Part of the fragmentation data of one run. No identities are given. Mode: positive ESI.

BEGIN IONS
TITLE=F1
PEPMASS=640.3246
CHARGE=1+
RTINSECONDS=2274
110.0730 100
136.0748 84
363.1724 72
175.0743 68
159.0836 63
101.0699 62
283.2713 61
117.0564 60
240.1276 56
356.1402 55
520.1236 54
228.1707 47
213.0869 46
235.9178 44
END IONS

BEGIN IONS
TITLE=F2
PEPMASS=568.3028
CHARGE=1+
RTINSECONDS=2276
100.0477 100
160.0862 14
129.1045 13
169.0909 13
339.2251 10
419.8270 9
112.0365 9
140.0342 9
136.0728 8
101.0523 8
206.0386 8
346.8752 7
125.0586 6
441.2226 6
END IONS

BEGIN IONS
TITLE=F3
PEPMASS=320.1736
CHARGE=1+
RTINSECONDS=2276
101.0474 100
202.9071 93
142.9986 56
196.9640 55
100.0487 51
116.9411 48
135.0843 44
129.9036 43
102.9931 43
133.0638 37
156.9182 33
162.9205 31
143.9741 30
125.0644 30
END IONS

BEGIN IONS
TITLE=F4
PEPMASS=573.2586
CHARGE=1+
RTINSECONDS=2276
573.2543 100
343.1355 50
501.2330 35
344.1378 18
129.0980 14
173.0826 13
230.9343 12
261.8600 11
121.0987 11
239.1434 11
201.1677 10
271.1137 10
148.9894 9
348.7499 9
END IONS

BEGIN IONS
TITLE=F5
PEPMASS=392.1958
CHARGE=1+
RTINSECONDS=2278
262.8926 100
193.8537 99
186.0874 87
114.9477 85
136.0615 85
292.8483 84
130.9593 84
226.9047 78
246.9943 68
161.1048 50
212.9317 48
153.0434 48
100.0501 47
242.8839 42
END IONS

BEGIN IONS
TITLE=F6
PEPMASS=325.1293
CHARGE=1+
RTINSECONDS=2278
202.9102 100
220.9211 36
122.9689 18
152.9558 17
121.8773 14
195.8962 11
106.9614 10
172.8615 10
262.8849 9
134.9619 9
270.2705 9
111.0807 9
159.8965 9
239.1822 8
END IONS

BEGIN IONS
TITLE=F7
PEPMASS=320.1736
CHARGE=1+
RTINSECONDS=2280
100.0470 100
202.9041 90
140.9621 52
175.0741 51
198.9609 44
109.0681 41
112.9659 35
105.0131 34
155.8806 33
100.0967 30
220.9309 30
144.9353 29
198.8974 29
140.9986 27
END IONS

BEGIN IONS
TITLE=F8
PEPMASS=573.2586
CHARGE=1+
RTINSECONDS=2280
573.2521 100
343.1397 37
153.0568 31
193.0955 19
296.1336 18
501.2420 16
368.7334 16
181.1271 15
344.1526 14
172.1353 13
318.8628 12
378.8696 12
287.1090 12
514.3390 12
END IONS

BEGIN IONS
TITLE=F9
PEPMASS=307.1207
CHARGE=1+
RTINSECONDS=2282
202.9095 100
128.9428 39
133.0643 37
217.0509 27
115.0484 20
217.0963 20
140.9613 19
134.0709 18
146.0378 18
103.9609 17
174.0270 16
106.0351 16
112.9649 13
190.8923 12
END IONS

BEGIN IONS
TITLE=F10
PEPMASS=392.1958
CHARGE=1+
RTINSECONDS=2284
292.8429 100
350.7851 56
173.8649 50
274.8439 43
280.8938 35
152.9037 29
256.8257 28
116.8931 27
123.0810 25
290.8915 25
194.1080 22
112.9693 21
126.0570 21
262.8864 21
END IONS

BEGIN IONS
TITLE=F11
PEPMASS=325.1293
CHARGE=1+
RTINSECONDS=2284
202.9124 100
220.9191 39
110.0657 31
134.9628 28
160.9539 23
239.8837 21
171.8682 20
248.9248 20
160.8852 17
176.8883 16
143.9181 16
205.0209 14
194.8728 13
155.8689 12
END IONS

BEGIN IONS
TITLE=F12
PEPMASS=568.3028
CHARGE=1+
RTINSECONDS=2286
100.0459 100
169.0800 42
244.8585 38
368.1811 37
143.0688 36
376.9524 29
267.0645 26
227.1068 24
136.0765 22
287.2018 22
230.9267 18
512.2718 18
391.8267 17
391.1298 16
END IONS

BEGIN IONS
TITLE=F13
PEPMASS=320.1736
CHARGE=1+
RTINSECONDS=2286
184.8970 100
202.9061 83
200.9291 30
151.0359 29
156.9540 28
157.0686 28
160.9135 27
142.9477 23
143.9936 21
115.0919 19
158.9654 19
130.9575 19
140.9653 17
224.8744 17
END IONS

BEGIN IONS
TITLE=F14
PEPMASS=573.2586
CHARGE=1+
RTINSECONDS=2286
343.1374 100
129.1022 47
340.8213 39
155.0458 38
354.8215 37
453.7386 37
262.0942 31
136.0753 29
503.2473 29
413.1752 26
251.1776 24
412.7955 22
155.0804 21
441.2331 20
END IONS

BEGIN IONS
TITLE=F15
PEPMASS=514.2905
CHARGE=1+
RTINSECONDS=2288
363.7712 100
344.9181 59
232.0883 45
353.1275 45
261.8544 44
438.7712 43
378.8499 42
278.8100 35
279.8196 34
374.1461 32
100.0619 29
368.8794 23
373.8322 21
451.9556 20
END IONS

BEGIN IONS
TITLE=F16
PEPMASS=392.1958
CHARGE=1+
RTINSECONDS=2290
260.9155 100
166.9018 96
220.9236 74
136.0636 69
204.9114 65
256.8937 61
258.8972 61
274.8394 55
188.9801 55
278.8821 55
262.8955 37
111.0792 37
256.8286 24
188.8864 24
END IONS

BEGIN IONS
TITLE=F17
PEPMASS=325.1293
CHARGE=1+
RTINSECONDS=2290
202.9107 100
184.8994 31
220.9211 30
182.9408 13
140.9455 11
178.8841 11
114.1372 10
127.8781 10
162.9258 9
204.9381 9
284.6848 8
204.9047 8
116.9733 8
198.9160 7
END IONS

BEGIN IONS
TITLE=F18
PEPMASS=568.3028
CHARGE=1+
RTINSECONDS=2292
100.0471 100
111.0432 21
244.8924 14
158.0424 14
297.7621 13
276.2109 10
360.8159 10
392.8265 9
110.1049 7
387.8858 7
355.4340 7
247.0755 6
470.8716 5
140.0417 5
END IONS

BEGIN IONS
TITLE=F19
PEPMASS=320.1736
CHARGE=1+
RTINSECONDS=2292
202.9109 100
116.9206 30
172.9808 25
128.9450 25
208.9474 25
171.9076 23
156.9587 23
118.9158 19
120.9707 18
160.9586 17
100.0500 15
186.9182 12
145.1034 12
158.9772 12
END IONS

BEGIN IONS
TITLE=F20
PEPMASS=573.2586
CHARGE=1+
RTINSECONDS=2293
573.2574 100
343.1453 34
501.2227 31
460.8097 15
325.7577 14
394.8332 13
344.1414 11
457.7299 10
435.8755 10
456.7970 10
426.8076 10
223.0888 10
272.2056 10
273.8897 9
END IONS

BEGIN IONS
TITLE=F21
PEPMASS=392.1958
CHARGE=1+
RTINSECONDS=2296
177.0363 100
240.8504 69
280.8952 68
184.9225 64
128.9391 60
228.8821 53
314.7867 53
328.9013 50
218.9302 49
231.8962 46
182.8442 40
198.9426 40
198.9009 29
186.1384 28
END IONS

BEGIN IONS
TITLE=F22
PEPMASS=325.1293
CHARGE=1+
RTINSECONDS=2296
202.9095 100
262.8810 43
170.9725 23
134.9201 20
184.9043 19
220.9202 17
155.8689 14
132.9592 12
180.9413 10
244.8803 9
200.9333 9
246.8651 7
113.9630 6
140.9116 6
END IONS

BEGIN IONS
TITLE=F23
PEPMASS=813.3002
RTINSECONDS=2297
129.1036 100
753.4462 77
229.1192 77
730.9350 68
187.0664 65
284.1928 63
101.0677 62
629.3500 52
353.2231 50
136.0725 49
566.8270 42
296.1777 33
417.7440 32
794.4011 32
END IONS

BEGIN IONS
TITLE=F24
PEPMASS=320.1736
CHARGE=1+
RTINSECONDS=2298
202.9084 100
152.9455 26
140.9541 25
116.9723 21
187.9104 19
160.9302 17
141.9630 16
184.9135 15
158.9255 13
197.0774 13
220.9174 9
115.0554 9
100.9238 9
125.0614 8
END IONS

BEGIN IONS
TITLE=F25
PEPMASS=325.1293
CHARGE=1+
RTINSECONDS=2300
202.9098 100
220.9186 12
106.9605 11
100.9663 9
178.9081 8
102.9971 8
138.9474 8
122.9380 7
155.8712 7
264.8837 6
246.8889 6
149.9236 6
159.8880 4
118.9818 4
END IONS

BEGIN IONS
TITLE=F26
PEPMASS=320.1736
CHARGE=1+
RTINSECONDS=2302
202.9056 100
140.9554 89
225.8259 67
220.9191 50
217.9200 46
139.0609 45
184.8968 43
240.8742 38
180.9691 37
239.8724 35
206.8920 33
172.9295 27
132.0019 27
128.0347 27
END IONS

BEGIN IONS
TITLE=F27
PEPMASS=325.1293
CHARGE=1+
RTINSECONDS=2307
202.9125 100
220.9141 40
104.9603 19
184.8951 18
125.9875 14
186.9117 14
130.9487 13
114.9917 12
170.9221 12
262.8824 12
135.8729 9
244.8914 9
168.9174 9
163.9199 8
END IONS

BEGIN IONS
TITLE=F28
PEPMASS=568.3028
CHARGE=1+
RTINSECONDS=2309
159.0478 100
323.9878 37
398.8414 33
100.0471 23
344.3289 20
416.9079 19
402.7582 19
441.0027 14
390.8299 12
450.1548 11
120.1279 10
440.7640 9
437.4281 9
485.7260 8
END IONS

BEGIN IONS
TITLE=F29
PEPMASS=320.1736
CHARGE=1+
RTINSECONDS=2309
202.9116 100
156.9540 25
144.9090 24
122.9596 18
176.8698 18
160.9501 16
106.9406 15
284.8665 14
184.9017 14
114.9824 13
129.0179 13
216.9189 12
128.9554 11
148.9542 10
END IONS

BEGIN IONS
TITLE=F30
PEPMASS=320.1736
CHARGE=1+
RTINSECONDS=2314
202.9075 100
120.9541 96
184.8992 80
130.9595 59
100.9907 54
140.9654 53
132.9721 53
102.9419 49
198.9324 47
162.9100 42
123.0373 42
169.9417 40
100.0507 31
187.9297 29
END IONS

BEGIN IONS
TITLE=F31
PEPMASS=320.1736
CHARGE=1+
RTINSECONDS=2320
202.9108 100
184.8970 66
156.9544 40
156.9167 24
182.9073 20
187.9173 20
160.9815 19
216.9313 18
159.9725 14
244.8784 14
125.0587 13
218.8956 12
102.9211 11
204.9227 11
END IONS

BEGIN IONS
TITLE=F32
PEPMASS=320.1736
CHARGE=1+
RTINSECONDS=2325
202.9135 100
144.9139 38
205.9378 33
188.9269 26
140.9088 25
122.9528 22
128.9097 21
140.9610 21
198.8874 17
127.9633 17
144.0222 17
165.9864 13
173.8508 13
113.0320 10
END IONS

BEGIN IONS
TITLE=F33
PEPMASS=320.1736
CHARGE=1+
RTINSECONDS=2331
202.9128 100
136.0666 32
140.9585 31
184.8959 31
312.7962 30
190.8940 26
114.9946 23
110.9222 19
203.9440 19
127.9124 18
144.9098 11
188.2381 10
123.0278 10
220.9148 9
END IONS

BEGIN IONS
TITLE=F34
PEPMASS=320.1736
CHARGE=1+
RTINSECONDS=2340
202.9096 100
109.9689 67
122.9425 54
168.0801 41
125.9945 37
102.9485 29
125.0655 29
192.8583 27
158.9681 26
130.0622 25
128.9478 21
220.9143 20
154.9603 20
103.9556 18
END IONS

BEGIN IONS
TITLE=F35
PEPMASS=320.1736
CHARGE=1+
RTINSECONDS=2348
202.9074 100
144.9251 58
198.9305 52
148.9833 35
140.9643 35
109.9625 32
126.0164 27
137.8791 23
122.9437 20
143.0326 20
158.9566 16
196.9685 15
220.9256 12
185.9996 11
END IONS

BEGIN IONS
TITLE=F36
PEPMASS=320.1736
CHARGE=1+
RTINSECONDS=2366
160.9090 100
202.9041 50
205.9797 49
132.9163 26
184.8995 22
266.8199 21
220.9156 20
132.9637 19
244.8681 18
260.8922 16
187.9303 15
194.8917 14
228.8814 12
222.8648 12
END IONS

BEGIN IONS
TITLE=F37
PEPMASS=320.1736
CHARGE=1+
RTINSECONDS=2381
126.9762 100
136.9028 92
202.9111 78
115.0893 73
199.9400 70
100.9213 66
220.9190 53
186.9326 47
154.9536 43
146.9792 43
224.0047 37
128.8715 32
221.1874 31
134.9641 28
END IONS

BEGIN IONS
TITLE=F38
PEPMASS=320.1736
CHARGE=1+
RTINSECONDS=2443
202.9119 100
104.9902 98
182.9071 70
118.9160 56
188.8995 53
184.8476 52
120.9562 44
136.9295 38
127.0257 36
132.9532 32
124.0360 31
127.0448 31
134.9142 30
172.9209 28
END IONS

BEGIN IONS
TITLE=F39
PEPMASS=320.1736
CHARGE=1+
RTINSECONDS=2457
202.9080 100
103.9948 99
200.9060 88
129.9222 71
202.0287 62
141.0782 58
156.9511 57
184.9413 55
101.0268 54
115.0911 53
160.9097 47
196.9673 45
113.9676 42
144.8999 41
END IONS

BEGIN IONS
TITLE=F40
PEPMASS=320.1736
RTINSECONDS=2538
140.9583 100
168.9060 97
202.9182 76
142.9785 68
172.9291 62
173.0965 61
198.9373 57
114.9790 56
116.9248 51
120.9518 42
100.0485 34
155.0419 34
141.9097 32
100.9154 31
END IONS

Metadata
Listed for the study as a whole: Human, Rat, Mouse, Monkey
MS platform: 6530 QTOF/MS
Material: liver microsomes
Time: 4 h
Title: sildenafil citrate in vitro metabolism data at human, rat, mouse, monkey, dog microsome
